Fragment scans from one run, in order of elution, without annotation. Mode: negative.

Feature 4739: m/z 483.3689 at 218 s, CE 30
(59.0139 m/z, 46)
(60.0211 m/z, 25)
(152.8486 m/z, 24)
(379.3624 m/z, 30)
(423.3855 m/z, 76)
(483.3753 m/z, 100)

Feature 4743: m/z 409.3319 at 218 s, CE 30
(89.0757 m/z, 11)
(231.8961 m/z, 11)
(279.7348 m/z, 11)
(316.9426 m/z, 12)
(391.3237 m/z, 12)
(409.3374 m/z, 100)

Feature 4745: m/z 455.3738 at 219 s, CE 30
(59.0139 m/z, 100)
(73.0294 m/z, 29)
(377.3422 m/z, 37)
(395.3533 m/z, 32)
(421.3687 m/z, 90)
(437.3638 m/z, 93)
(455.3675 m/z, 70)

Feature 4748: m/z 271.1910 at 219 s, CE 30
(59.0138 m/z, 63)
(271.1914 m/z, 100)

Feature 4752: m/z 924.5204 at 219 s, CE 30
(277.2199 m/z, 92)
(301.2206 m/z, 100)
(333.2621 m/z, 80)
(486.0256 m/z, 87)
(655.0065 m/z, 100)
(777.3405 m/z, 75)

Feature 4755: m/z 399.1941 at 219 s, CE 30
(59.0139 m/z, 58)
(87.0087 m/z, 50)
(92.0959 m/z, 44)
(301.2183 m/z, 100)

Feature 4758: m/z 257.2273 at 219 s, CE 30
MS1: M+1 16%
(59.0142 m/z, 63)
(87.0088 m/z, 94)
(125.0606 m/z, 57)
(139.1611 m/z, 46)
(153.0929 m/z, 100)
(155.0735 m/z, 49)

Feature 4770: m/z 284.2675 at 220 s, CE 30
(59.0140 m/z, 11)
(62.0568 m/z, 12)
(99.9530 m/z, 10)
(118.8746 m/z, 10)
(169.1610 m/z, 11)
(280.9070 m/z, 9)
(284.2675 m/z, 100)

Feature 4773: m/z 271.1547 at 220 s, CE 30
(57.0348 m/z, 47)
(59.0139 m/z, 100)
(68.0269 m/z, 47)
(82.0409 m/z, 43)
(87.0087 m/z, 56)
(96.0235 m/z, 53)
(209.1880 m/z, 46)
(213.1529 m/z, 44)
(253.1798 m/z, 55)
(271.1563 m/z, 85)

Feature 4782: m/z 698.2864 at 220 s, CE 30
(152.9960 m/z, 90)
(175.9259 m/z, 90)
(269.2525 m/z, 100)
(337.1146 m/z, 94)

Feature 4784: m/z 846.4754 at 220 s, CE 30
(89.9056 m/z, 17)
(115.0410 m/z, 20)
(140.0115 m/z, 18)
(147.8246 m/z, 23)
(269.2486 m/z, 100)
(466.2971 m/z, 21)
(575.3491 m/z, 22)

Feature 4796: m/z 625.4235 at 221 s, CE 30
(86.1924 m/z, 44)
(91.3202 m/z, 41)
(121.1816 m/z, 43)
(301.2165 m/z, 100)

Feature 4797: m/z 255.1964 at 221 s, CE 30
(157.1765 m/z, 7)
(255.1987 m/z, 100)

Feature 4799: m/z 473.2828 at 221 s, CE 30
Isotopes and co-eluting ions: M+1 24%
(59.0138 m/z, 14)
(87.0090 m/z, 3)
(382.9009 m/z, 3)
(430.0451 m/z, 2)
(473.2826 m/z, 100)

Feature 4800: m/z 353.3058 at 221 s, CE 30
(55.0042 m/z, 9)
(59.0140 m/z, 10)
(64.9479 m/z, 10)
(133.0415 m/z, 10)
(267.2000 m/z, 10)
(353.3108 m/z, 100)

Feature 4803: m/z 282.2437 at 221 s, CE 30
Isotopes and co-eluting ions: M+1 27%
(81.9999 m/z, 100)
(121.9317 m/z, 97)
(234.1261 m/z, 97)

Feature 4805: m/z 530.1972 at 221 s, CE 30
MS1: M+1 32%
(59.0139 m/z, 100)
(61.9882 m/z, 41)
(140.9591 m/z, 32)
(283.0847 m/z, 35)
(301.2160 m/z, 40)
(372.9900 m/z, 31)
(447.7001 m/z, 28)

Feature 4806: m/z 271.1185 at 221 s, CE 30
(59.0140 m/z, 29)
(73.9073 m/z, 22)
(87.0090 m/z, 30)
(95.9329 m/z, 25)
(171.8868 m/z, 24)
(227.1301 m/z, 27)
(271.1208 m/z, 100)

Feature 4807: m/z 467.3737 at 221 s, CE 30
(59.0139 m/z, 10)
(116.0564 m/z, 3)
(121.0291 m/z, 4)
(140.0120 m/z, 3)
(196.0383 m/z, 10)
(214.0502 m/z, 3)
(269.2484 m/z, 33)
(270.2519 m/z, 100)
(271.2551 m/z, 3)
(467.3755 m/z, 37)

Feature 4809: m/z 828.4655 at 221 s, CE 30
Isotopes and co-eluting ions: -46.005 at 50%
(140.0120 m/z, 34)
(241.1211 m/z, 41)
(269.2490 m/z, 100)
(281.2475 m/z, 45)
(757.0029 m/z, 37)

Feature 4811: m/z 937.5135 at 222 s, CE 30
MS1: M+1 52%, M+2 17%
(301.2204 m/z, 90)
(405.3573 m/z, 73)
(440.4128 m/z, 75)
(702.3378 m/z, 100)
(817.1877 m/z, 69)

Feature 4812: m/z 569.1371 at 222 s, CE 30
(75.0865 m/z, 15)
(87.0090 m/z, 21)
(247.0424 m/z, 15)
(269.2499 m/z, 100)
(270.2515 m/z, 31)
(353.0382 m/z, 39)
(493.1399 m/z, 18)
(494.3190 m/z, 17)
(495.3307 m/z, 30)
(569.1369 m/z, 68)

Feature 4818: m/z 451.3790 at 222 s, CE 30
(59.0138 m/z, 11)
(121.0297 m/z, 10)
(122.1485 m/z, 11)
(292.0931 m/z, 13)
(304.9452 m/z, 11)
(407.3500 m/z, 20)
(451.3831 m/z, 100)

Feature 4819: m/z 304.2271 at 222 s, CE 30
(53.8209 m/z, 43)
(54.3913 m/z, 43)
(59.0137 m/z, 100)
(87.0091 m/z, 47)
(149.5220 m/z, 45)
(196.2455 m/z, 46)

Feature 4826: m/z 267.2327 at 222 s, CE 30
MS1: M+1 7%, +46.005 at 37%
(104.9579 m/z, 5)
(267.2326 m/z, 100)

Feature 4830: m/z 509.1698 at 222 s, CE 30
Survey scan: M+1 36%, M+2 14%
(59.0138 m/z, 7)
(182.8055 m/z, 5)
(284.0363 m/z, 5)
(284.9768 m/z, 7)
(286.9745 m/z, 10)
(293.0707 m/z, 13)
(425.0772 m/z, 47)
(493.1385 m/z, 100)
(494.1408 m/z, 8)
(509.1720 m/z, 24)

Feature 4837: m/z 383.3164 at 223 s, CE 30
(59.0138 m/z, 32)
(202.7690 m/z, 14)
(257.2271 m/z, 18)
(274.7953 m/z, 18)
(301.2187 m/z, 91)
(339.2337 m/z, 77)
(365.3084 m/z, 34)
(383.3214 m/z, 100)

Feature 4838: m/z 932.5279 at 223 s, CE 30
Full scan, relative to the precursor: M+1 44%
(168.0442 m/z, 19)
(224.0693 m/z, 22)
(267.2327 m/z, 40)
(301.2159 m/z, 100)
(415.2209 m/z, 27)
(439.4119 m/z, 20)
(524.4183 m/z, 19)
(526.2977 m/z, 23)
(574.7319 m/z, 21)
(858.5055 m/z, 39)

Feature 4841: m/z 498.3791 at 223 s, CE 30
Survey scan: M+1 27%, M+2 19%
(59.0139 m/z, 62)
(68.6497 m/z, 14)
(72.3872 m/z, 15)
(74.4534 m/z, 14)
(176.3644 m/z, 15)
(245.4959 m/z, 16)
(295.2646 m/z, 100)

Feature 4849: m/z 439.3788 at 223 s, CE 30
(59.0136 m/z, 27)
(370.8457 m/z, 13)
(381.3396 m/z, 22)
(395.3000 m/z, 24)
(421.3636 m/z, 14)
(439.3829 m/z, 100)

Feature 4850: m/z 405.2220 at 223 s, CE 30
(59.0138 m/z, 31)
(282.2440 m/z, 7)
(283.2478 m/z, 10)
(283.8332 m/z, 5)
(298.6822 m/z, 4)
(312.2535 m/z, 5)
(405.2223 m/z, 100)

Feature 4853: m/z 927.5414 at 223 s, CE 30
(152.9962 m/z, 42)
(223.8425 m/z, 22)
(279.2331 m/z, 49)
(280.2350 m/z, 24)
(281.2492 m/z, 100)
(365.2018 m/z, 25)
(506.3195 m/z, 24)
(854.5170 m/z, 84)
(866.2582 m/z, 23)
(897.3174 m/z, 21)

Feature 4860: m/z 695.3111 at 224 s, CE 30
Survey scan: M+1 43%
(205.1603 m/z, 1)
(427.1907 m/z, 1)
(653.3004 m/z, 3)
(695.3117 m/z, 100)

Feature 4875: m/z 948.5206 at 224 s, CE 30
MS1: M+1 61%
(122.9856 m/z, 17)
(152.9950 m/z, 30)
(168.0439 m/z, 23)
(179.9794 m/z, 14)
(224.0691 m/z, 27)
(257.2278 m/z, 25)
(267.2327 m/z, 15)
(269.2512 m/z, 21)
(301.2166 m/z, 100)
(856.4873 m/z, 16)

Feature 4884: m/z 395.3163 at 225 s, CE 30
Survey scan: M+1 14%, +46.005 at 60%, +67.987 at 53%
(59.0139 m/z, 31)
(177.0711 m/z, 25)
(395.3132 m/z, 100)

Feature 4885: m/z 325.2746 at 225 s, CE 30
(65.9624 m/z, 11)
(122.1381 m/z, 12)
(281.2151 m/z, 15)
(281.2515 m/z, 15)
(325.2783 m/z, 100)

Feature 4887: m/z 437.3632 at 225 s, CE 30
(59.0139 m/z, 83)
(69.9523 m/z, 10)
(252.0759 m/z, 12)
(351.3295 m/z, 13)
(437.3681 m/z, 100)

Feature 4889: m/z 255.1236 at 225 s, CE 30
(255.1236 m/z, 1)
(255.1626 m/z, 1)
(255.1991 m/z, 6)
(255.2327 m/z, 100)

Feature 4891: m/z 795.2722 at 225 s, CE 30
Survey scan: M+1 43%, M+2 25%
(97.0661 m/z, 8)
(100.9335 m/z, 100)
(109.0663 m/z, 13)
(153.0565 m/z, 11)
(158.9750 m/z, 61)
(185.0824 m/z, 15)
(281.2483 m/z, 13)
(694.1166 m/z, 10)

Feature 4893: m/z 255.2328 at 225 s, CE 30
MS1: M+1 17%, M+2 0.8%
(255.1617 m/z, 1)
(255.1991 m/z, 6)
(255.2328 m/z, 100)
(255.2864 m/z, 1)
(255.3037 m/z, 1)

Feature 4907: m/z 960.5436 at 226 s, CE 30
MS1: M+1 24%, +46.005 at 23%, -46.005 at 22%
(169.8177 m/z, 17)
(251.1494 m/z, 16)
(281.2486 m/z, 100)
(295.2639 m/z, 19)
(430.9842 m/z, 20)
(483.2449 m/z, 16)

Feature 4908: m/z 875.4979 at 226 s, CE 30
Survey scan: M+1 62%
(239.2017 m/z, 100)
(240.2065 m/z, 4)
(301.2181 m/z, 3)
(333.2032 m/z, 2)
(875.4993 m/z, 20)

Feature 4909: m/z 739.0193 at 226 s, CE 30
(115.0400 m/z, 100)
(260.8030 m/z, 12)
(266.9864 m/z, 52)
(277.9786 m/z, 13)
(281.2506 m/z, 37)
(286.9942 m/z, 34)
(319.2581 m/z, 13)
(506.3226 m/z, 14)
(664.4232 m/z, 23)

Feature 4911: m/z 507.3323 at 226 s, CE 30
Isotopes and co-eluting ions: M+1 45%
(59.0140 m/z, 100)
(89.8821 m/z, 21)
(95.0578 m/z, 21)
(161.2058 m/z, 23)
(215.8959 m/z, 24)
(284.9751 m/z, 64)

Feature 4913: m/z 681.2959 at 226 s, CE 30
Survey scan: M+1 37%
(103.0403 m/z, 61)
(341.0967 m/z, 19)
(653.2989 m/z, 50)
(681.2956 m/z, 100)

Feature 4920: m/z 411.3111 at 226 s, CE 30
(59.0138 m/z, 97)
(98.0362 m/z, 49)
(176.9563 m/z, 37)
(393.3377 m/z, 100)

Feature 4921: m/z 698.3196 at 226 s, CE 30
(119.1140 m/z, 11)
(158.1146 m/z, 9)
(190.8786 m/z, 9)
(279.2348 m/z, 10)
(301.1397 m/z, 9)
(698.3200 m/z, 100)

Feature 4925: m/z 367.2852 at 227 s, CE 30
(71.9619 m/z, 53)
(81.1000 m/z, 53)
(323.2970 m/z, 100)
(356.3990 m/z, 54)

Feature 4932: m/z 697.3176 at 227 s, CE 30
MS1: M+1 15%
(99.8609 m/z, 87)
(198.8743 m/z, 98)
(265.0930 m/z, 93)
(302.0612 m/z, 93)
(338.3123 m/z, 100)

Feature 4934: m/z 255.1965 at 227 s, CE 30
(255.1236 m/z, 1)
(255.1628 m/z, 1)
(255.1994 m/z, 5)
(255.2327 m/z, 100)
(255.3014 m/z, 1)

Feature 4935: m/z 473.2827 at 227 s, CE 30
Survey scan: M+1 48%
(52.5873 m/z, 6)
(59.0139 m/z, 12)
(70.4466 m/z, 3)
(197.8690 m/z, 3)
(206.7022 m/z, 3)
(473.2834 m/z, 100)

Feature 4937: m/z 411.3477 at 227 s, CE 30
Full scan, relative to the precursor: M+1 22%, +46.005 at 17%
(109.9070 m/z, 4)
(179.2250 m/z, 4)
(368.2444 m/z, 4)
(393.3401 m/z, 12)
(411.3516 m/z, 100)

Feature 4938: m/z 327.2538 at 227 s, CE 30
(59.0139 m/z, 30)
(136.0430 m/z, 9)
(309.2433 m/z, 18)
(327.2517 m/z, 100)

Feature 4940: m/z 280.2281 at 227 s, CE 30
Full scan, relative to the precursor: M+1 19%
(108.8691 m/z, 11)
(109.1135 m/z, 10)
(252.2349 m/z, 12)
(280.2284 m/z, 100)

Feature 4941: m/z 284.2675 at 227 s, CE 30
(59.0139 m/z, 14)
(148.8918 m/z, 8)
(256.8249 m/z, 8)
(276.2178 m/z, 9)
(284.2678 m/z, 100)

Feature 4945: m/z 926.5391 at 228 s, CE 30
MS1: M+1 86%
(152.9956 m/z, 29)
(154.8945 m/z, 20)
(168.0449 m/z, 20)
(227.1604 m/z, 22)
(248.8172 m/z, 25)
(279.2325 m/z, 100)
(281.2489 m/z, 32)

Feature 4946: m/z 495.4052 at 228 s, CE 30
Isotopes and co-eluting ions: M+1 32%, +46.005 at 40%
(59.0138 m/z, 29)
(73.0298 m/z, 18)
(105.0286 m/z, 12)
(433.4084 m/z, 14)
(477.3906 m/z, 20)
(495.4074 m/z, 100)

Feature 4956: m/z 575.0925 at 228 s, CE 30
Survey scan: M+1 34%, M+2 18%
(283.2638 m/z, 9)
(284.9748 m/z, 100)
(295.2646 m/z, 13)
(353.0362 m/z, 57)

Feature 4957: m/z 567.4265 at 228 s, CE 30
(87.0089 m/z, 91)
(325.9549 m/z, 85)
(342.9244 m/z, 100)

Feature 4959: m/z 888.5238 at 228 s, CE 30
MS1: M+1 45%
(152.9958 m/z, 38)
(212.1804 m/z, 30)
(241.2185 m/z, 51)
(281.2493 m/z, 100)
(370.9733 m/z, 28)
(468.9306 m/z, 32)
(600.8415 m/z, 35)
(639.7233 m/z, 32)
(692.6678 m/z, 33)

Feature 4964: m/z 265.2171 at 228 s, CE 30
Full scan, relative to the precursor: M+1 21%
(195.9953 m/z, 1)
(265.2173 m/z, 100)

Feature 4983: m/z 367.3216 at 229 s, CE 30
(301.7351 m/z, 17)
(340.2138 m/z, 20)
(367.3240 m/z, 100)

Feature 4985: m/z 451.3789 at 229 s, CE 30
(86.8902 m/z, 8)
(124.8555 m/z, 8)
(283.2647 m/z, 15)
(359.1533 m/z, 11)
(363.3942 m/z, 8)
(433.1739 m/z, 9)
(451.3848 m/z, 100)

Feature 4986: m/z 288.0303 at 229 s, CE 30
(59.0138 m/z, 100)
(62.0281 m/z, 3)
(71.9391 m/z, 3)
(147.1190 m/z, 3)
(203.9740 m/z, 14)
(227.9737 m/z, 13)

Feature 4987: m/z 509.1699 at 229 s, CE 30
(59.0140 m/z, 24)
(104.0623 m/z, 9)
(135.8947 m/z, 10)
(237.0161 m/z, 10)
(293.0709 m/z, 19)
(369.2275 m/z, 12)
(425.0771 m/z, 40)
(493.1392 m/z, 100)
(509.1712 m/z, 23)

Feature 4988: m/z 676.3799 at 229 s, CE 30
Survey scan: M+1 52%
(107.0233 m/z, 5)
(133.9881 m/z, 5)
(141.0170 m/z, 100)
(234.9266 m/z, 5)
(235.2136 m/z, 8)
(243.7308 m/z, 6)
(295.2623 m/z, 5)

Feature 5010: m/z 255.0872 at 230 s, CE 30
(255.1992 m/z, 5)
(255.2327 m/z, 100)

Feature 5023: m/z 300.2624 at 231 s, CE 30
(59.0140 m/z, 48)
(77.9647 m/z, 16)
(157.8695 m/z, 16)
(167.8478 m/z, 17)
(196.0253 m/z, 19)
(300.2629 m/z, 100)

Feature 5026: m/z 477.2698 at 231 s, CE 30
(54.2275 m/z, 24)
(57.0346 m/z, 26)
(59.0139 m/z, 100)
(97.8458 m/z, 21)
(101.7378 m/z, 20)
(110.7345 m/z, 26)
(132.2820 m/z, 26)
(202.3783 m/z, 22)

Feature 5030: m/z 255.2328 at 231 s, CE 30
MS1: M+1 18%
(255.1230 m/z, 1)
(255.1625 m/z, 1)
(255.1993 m/z, 5)
(255.2327 m/z, 100)

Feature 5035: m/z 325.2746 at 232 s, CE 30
(54.9567 m/z, 12)
(59.0139 m/z, 14)
(65.9580 m/z, 13)
(126.8884 m/z, 11)
(325.2783 m/z, 100)

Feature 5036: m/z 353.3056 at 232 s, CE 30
(147.5547 m/z, 8)
(151.6619 m/z, 8)
(353.3096 m/z, 100)

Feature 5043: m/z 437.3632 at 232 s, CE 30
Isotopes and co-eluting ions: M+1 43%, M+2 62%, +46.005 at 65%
(59.0139 m/z, 11)
(70.9513 m/z, 9)
(73.0298 m/z, 11)
(96.0880 m/z, 11)
(437.3668 m/z, 100)

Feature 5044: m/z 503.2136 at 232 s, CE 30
(57.1514 m/z, 34)
(59.0139 m/z, 89)
(76.1686 m/z, 33)
(118.5645 m/z, 33)
(118.7903 m/z, 26)
(427.0741 m/z, 100)
(503.2065 m/z, 48)

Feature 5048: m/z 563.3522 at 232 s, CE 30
(109.1353 m/z, 38)
(114.9951 m/z, 46)
(121.0301 m/z, 46)
(277.1237 m/z, 100)
(279.2007 m/z, 46)
(303.2334 m/z, 57)
(307.8944 m/z, 43)

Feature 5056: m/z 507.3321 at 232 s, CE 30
(59.0138 m/z, 100)
(151.1529 m/z, 49)
(329.9748 m/z, 54)
(350.6517 m/z, 55)

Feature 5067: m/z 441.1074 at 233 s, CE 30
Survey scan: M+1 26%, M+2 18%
(59.0138 m/z, 22)
(150.9898 m/z, 3)
(225.0084 m/z, 11)
(293.0707 m/z, 9)
(324.9184 m/z, 4)
(357.0138 m/z, 20)
(381.3371 m/z, 5)
(425.0768 m/z, 100)
(425.1924 m/z, 3)
(441.1113 m/z, 15)

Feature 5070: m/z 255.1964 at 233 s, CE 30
(255.1615 m/z, 1)
(255.1999 m/z, 5)
(255.2328 m/z, 100)

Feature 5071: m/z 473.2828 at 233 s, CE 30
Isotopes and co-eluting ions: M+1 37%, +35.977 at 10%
(59.0137 m/z, 15)
(143.0722 m/z, 3)
(185.9379 m/z, 4)
(317.1794 m/z, 3)
(342.1158 m/z, 3)
(473.2825 m/z, 100)

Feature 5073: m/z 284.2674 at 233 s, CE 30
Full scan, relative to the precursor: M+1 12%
(59.0138 m/z, 16)
(70.0829 m/z, 9)
(136.1532 m/z, 9)
(284.2684 m/z, 100)

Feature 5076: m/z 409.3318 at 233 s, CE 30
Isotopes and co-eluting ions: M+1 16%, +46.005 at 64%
(125.1453 m/z, 11)
(275.2881 m/z, 13)
(364.2128 m/z, 12)
(409.3297 m/z, 100)

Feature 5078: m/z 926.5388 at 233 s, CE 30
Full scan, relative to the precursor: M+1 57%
(204.2231 m/z, 17)
(279.2336 m/z, 100)
(281.2505 m/z, 34)
(674.0905 m/z, 17)

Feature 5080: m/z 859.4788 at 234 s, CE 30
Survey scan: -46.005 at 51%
(140.0115 m/z, 17)
(167.2119 m/z, 15)
(196.0389 m/z, 32)
(281.2490 m/z, 26)
(283.2648 m/z, 100)
(351.3483 m/z, 14)
(480.3111 m/z, 25)
(525.9491 m/z, 13)
(842.4742 m/z, 17)

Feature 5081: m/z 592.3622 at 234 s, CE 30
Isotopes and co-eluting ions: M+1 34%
(143.0712 m/z, 100)
(220.1874 m/z, 7)
(269.2495 m/z, 43)
(334.1800 m/z, 7)

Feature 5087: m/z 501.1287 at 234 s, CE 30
(59.0138 m/z, 16)
(61.9881 m/z, 7)
(357.0141 m/z, 17)
(425.0772 m/z, 100)
(426.0750 m/z, 8)
(441.1093 m/z, 40)

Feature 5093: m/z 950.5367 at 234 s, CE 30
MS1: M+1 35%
(152.9958 m/z, 38)
(196.2344 m/z, 34)
(267.2310 m/z, 34)
(301.2195 m/z, 72)
(303.2334 m/z, 100)
(306.0798 m/z, 32)
(360.1843 m/z, 32)
(519.2239 m/z, 28)
(596.7448 m/z, 32)
(707.9012 m/z, 28)

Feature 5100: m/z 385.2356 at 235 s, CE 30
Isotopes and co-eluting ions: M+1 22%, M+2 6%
(59.0138 m/z, 12)
(107.1464 m/z, 2)
(303.1956 m/z, 2)
(303.2328 m/z, 100)
(367.2856 m/z, 2)
(385.2364 m/z, 4)

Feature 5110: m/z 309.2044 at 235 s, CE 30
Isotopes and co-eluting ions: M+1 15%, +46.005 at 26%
(132.8869 m/z, 10)
(227.2016 m/z, 100)
(269.0591 m/z, 10)

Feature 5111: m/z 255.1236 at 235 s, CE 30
(87.0089 m/z, 93)
(255.1238 m/z, 100)

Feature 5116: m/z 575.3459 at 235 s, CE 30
(61.9885 m/z, 17)
(283.2644 m/z, 83)
(284.9749 m/z, 100)
(285.9762 m/z, 24)
(296.2679 m/z, 28)
(303.2366 m/z, 20)
(353.0356 m/z, 57)
(544.9597 m/z, 10)
(575.3434 m/z, 15)

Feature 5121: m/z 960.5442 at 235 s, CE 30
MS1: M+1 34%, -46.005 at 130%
(152.8940 m/z, 27)
(281.2499 m/z, 100)

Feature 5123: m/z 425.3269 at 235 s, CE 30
(59.0140 m/z, 89)
(60.9013 m/z, 87)
(116.9231 m/z, 100)
(133.1176 m/z, 80)
(235.0921 m/z, 81)
(280.3511 m/z, 84)
(339.2911 m/z, 94)

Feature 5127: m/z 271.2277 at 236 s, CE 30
(59.0139 m/z, 57)
(87.0087 m/z, 43)
(183.1029 m/z, 37)
(185.9167 m/z, 28)
(227.1290 m/z, 38)
(271.2296 m/z, 100)

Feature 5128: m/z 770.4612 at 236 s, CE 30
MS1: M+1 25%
(88.0079 m/z, 65)
(106.0319 m/z, 62)
(111.9875 m/z, 68)
(281.2509 m/z, 100)
(526.4572 m/z, 61)
(621.5862 m/z, 65)

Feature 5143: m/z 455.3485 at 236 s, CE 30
(59.0137 m/z, 100)
(69.0280 m/z, 16)
(283.2273 m/z, 16)
(323.9064 m/z, 19)
(421.3674 m/z, 32)
(437.3652 m/z, 80)

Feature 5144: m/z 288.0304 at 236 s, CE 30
(59.0138 m/z, 100)
(72.9257 m/z, 3)
(142.0761 m/z, 3)
(185.9613 m/z, 4)
(203.9728 m/z, 9)
(227.9740 m/z, 14)

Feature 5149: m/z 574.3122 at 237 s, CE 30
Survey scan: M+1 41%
(61.9880 m/z, 18)
(207.9514 m/z, 12)
(274.0285 m/z, 11)
(284.9761 m/z, 42)
(295.2639 m/z, 100)
(353.0374 m/z, 26)
(359.0613 m/z, 11)
(379.7193 m/z, 11)
(492.3097 m/z, 44)

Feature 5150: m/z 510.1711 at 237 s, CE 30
(59.0135 m/z, 5)
(60.9375 m/z, 5)
(61.9884 m/z, 7)
(132.8851 m/z, 5)
(294.0716 m/z, 10)
(426.0788 m/z, 36)
(427.0783 m/z, 5)
(494.1404 m/z, 100)
(495.1363 m/z, 9)
(510.1713 m/z, 13)

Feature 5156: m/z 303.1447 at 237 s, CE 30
(59.0139 m/z, 49)
(205.1960 m/z, 20)
(259.2429 m/z, 100)
(285.2226 m/z, 25)
(301.2161 m/z, 13)
(303.1429 m/z, 15)

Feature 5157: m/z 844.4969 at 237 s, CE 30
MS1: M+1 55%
(184.1085 m/z, 31)
(270.7206 m/z, 28)
(283.2644 m/z, 72)
(364.8155 m/z, 27)
(453.9041 m/z, 33)
(654.7393 m/z, 34)
(712.4471 m/z, 30)
(844.5007 m/z, 100)

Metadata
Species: Caenorhabditis elegans
MS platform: Thermo Orbitrap ID-X Tribrid
This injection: medium: NGM plates with OP50, 51 mM NaCl; genotype: wild type; material: whole worms (day 1 adults); time: day 1 adult; method: negative mode lipidomics, C18; chromatography: Reversed phase; Thermo Accucore Vanquish C18+ UHPLC (100 x 2.1mm, 1.5um)
Title: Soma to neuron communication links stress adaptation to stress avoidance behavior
